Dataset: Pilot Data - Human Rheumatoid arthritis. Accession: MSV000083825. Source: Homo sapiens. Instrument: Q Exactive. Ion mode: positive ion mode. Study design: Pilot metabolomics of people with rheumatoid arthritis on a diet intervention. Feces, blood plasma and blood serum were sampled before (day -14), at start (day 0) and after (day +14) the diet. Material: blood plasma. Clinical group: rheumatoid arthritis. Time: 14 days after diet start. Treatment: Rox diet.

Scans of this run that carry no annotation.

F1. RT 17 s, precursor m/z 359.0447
strong (>30%): 359.0442 269.0488
medium (5-30%): 199.9908 287.0594 204.0246 301.0388 255.0331 62.9822 132.0032 257.0487 96.9219
weak (<5%): 315.0543 146.0188 138.0526 134.0190 226.0065 160.0347 189.0612

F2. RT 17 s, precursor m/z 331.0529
strong (>30%): 331.0522 287.0554 243.0656 225.0550 80.9481 96.9220
medium (5-30%): 269.0447 305.0659 199.0758 82.9451 56.9653 261.0767 98.9190 211.0690 217.0863 125.1074 164.0232 211.1057

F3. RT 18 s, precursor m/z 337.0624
strong (>30%): 337.0622
medium (5-30%): 204.0245 132.0033 279.0566 203.0768 175.0455 138.0526 247.0669 217.0561 233.0512 221.0878 146.0189 178.0087
weak (<5%): 160.0347 261.0461 62.9822 164.0294 265.0648

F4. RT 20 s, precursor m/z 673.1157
strong (>30%): 337.0626 315.0802 381.0260
medium (5-30%): 199.9908 204.0241
weak (<5%): 279.0560 673.1163 203.0771 138.0525 247.0684 359.0453 233.0508

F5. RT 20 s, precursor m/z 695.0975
strong (>30%): 359.0437 337.0629
medium (5-30%): 403.0094 204.0246 269.0491 315.0808 287.0608 96.9220 695.1002 481.1445 422.9421 175.0468 199.9910 688.3121 615.0115 203.0766 279.0601 270.9189

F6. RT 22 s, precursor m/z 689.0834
strong (>30%): 315.0803
medium (5-30%): 353.0366 396.9944
weak (<5%): 337.0622 257.0757 654.3752 398.7906

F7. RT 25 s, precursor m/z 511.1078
strong (>30%): 331.0454 287.0546
medium (5-30%): 305.0657 243.0650 269.0443 225.0552 292.0623 162.8083 229.8841 127.0570 281.0042
weak (<5%): 57.8949

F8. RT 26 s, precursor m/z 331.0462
strong (>30%): 331.0503 287.0552 243.0655 225.0548 305.0658
medium (5-30%): 269.0446 56.9653 199.0755 261.0760 164.0231 217.0861 125.1074 181.0649 201.0544 231.0654 144.0334 142.0177 200.0229

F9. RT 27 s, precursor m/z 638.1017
strong (>30%): 160.0605 293.0981
medium (5-30%): 132.0656 594.8842
weak (<5%): 86.0604 73.0824

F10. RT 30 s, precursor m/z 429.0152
strong (>30%): 331.0453 287.0548
medium (5-30%): 136.0616 243.0659 225.0546 305.0667 269.0452 261.0763 217.0862 209.1223 137.0659 185.2375 199.0755 56.9652
weak (<5%): 340.8183 198.8496 155.9425 181.9297

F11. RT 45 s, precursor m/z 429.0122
strong (>30%): 331.0455 287.0534
medium (5-30%): 305.0656 243.0663 225.0556 136.0620 269.0449 356.3494 261.0755 107.8913 56.9655

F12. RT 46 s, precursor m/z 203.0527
strong (>30%): 203.0526
medium (5-30%): 84.9599 174.0094 130.9057 73.9422 89.1146

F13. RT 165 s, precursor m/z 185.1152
strong (>30%): 185.1151 84.9599
medium (5-30%): 162.0075 102.9707 143.9966 120.9653
weak (<5%): 75.9118

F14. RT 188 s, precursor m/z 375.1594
strong (>30%): 375.1595 176.0821 177.0857
medium (5-30%): 148.0506 149.0543 148.0867
weak (<5%): 237.0012 83.0494 178.9932 92.9884 99.9436 50.9264

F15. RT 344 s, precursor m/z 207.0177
strong (>30%): 115.9642 133.9747
medium (5-30%): 184.0018 165.9912 116.9721 156.9910

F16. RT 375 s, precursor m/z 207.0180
strong (>30%): 115.9643 133.9748
medium (5-30%): 184.0018 165.9912 156.9909
weak (<5%): 116.9722

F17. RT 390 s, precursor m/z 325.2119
strong (>30%): 325.2116 261.8948
medium (5-30%): 233.9010 184.8894 279.9069 238.8788 116.9718 96.9695 211.9628 111.9339

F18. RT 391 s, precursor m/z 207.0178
strong (>30%): 115.9642 133.9748
medium (5-30%): 184.0017 165.9911
weak (<5%): 116.9721 156.9909

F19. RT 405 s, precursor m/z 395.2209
strong (>30%): 331.1782 349.1892 174.9903 189.0060 173.0109 177.0059 116.9719 313.1676
medium (5-30%): 191.0215 158.9949 187.0266 145.0161 116.9845 203.0209 181.0522 209.0837 185.0110 131.0005

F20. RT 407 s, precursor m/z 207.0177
strong (>30%): 115.9643 133.9748
medium (5-30%): 184.0018 165.9913
weak (<5%): 116.9721 156.9908

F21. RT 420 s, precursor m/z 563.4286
strong (>30%): 339.2511 563.4292
medium (5-30%): 283.1876
weak (<5%): 149.0672 214.7928

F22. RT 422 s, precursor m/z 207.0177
strong (>30%): 115.9642 133.9747
medium (5-30%): 184.0017 165.9911
weak (<5%): 156.9906 116.9721

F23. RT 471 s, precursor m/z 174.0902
strong (>30%): 174.0903 133.0637
medium (5-30%): 92.0369 111.0553
weak (<5%): 65.0264 57.0080

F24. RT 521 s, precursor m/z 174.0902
strong (>30%): 174.0902 133.0636
medium (5-30%): 92.0373 106.0526
weak (<5%): 65.0263 106.0873 56.9896 56.9925

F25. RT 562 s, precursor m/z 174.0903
strong (>30%): 174.0905 133.0636
medium (5-30%): 92.0372 98.0095 135.8505

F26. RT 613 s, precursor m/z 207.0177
strong (>30%): 115.9643 133.9748
medium (5-30%): 184.0018 165.9912
weak (<5%): 116.9720 156.9909 165.1137
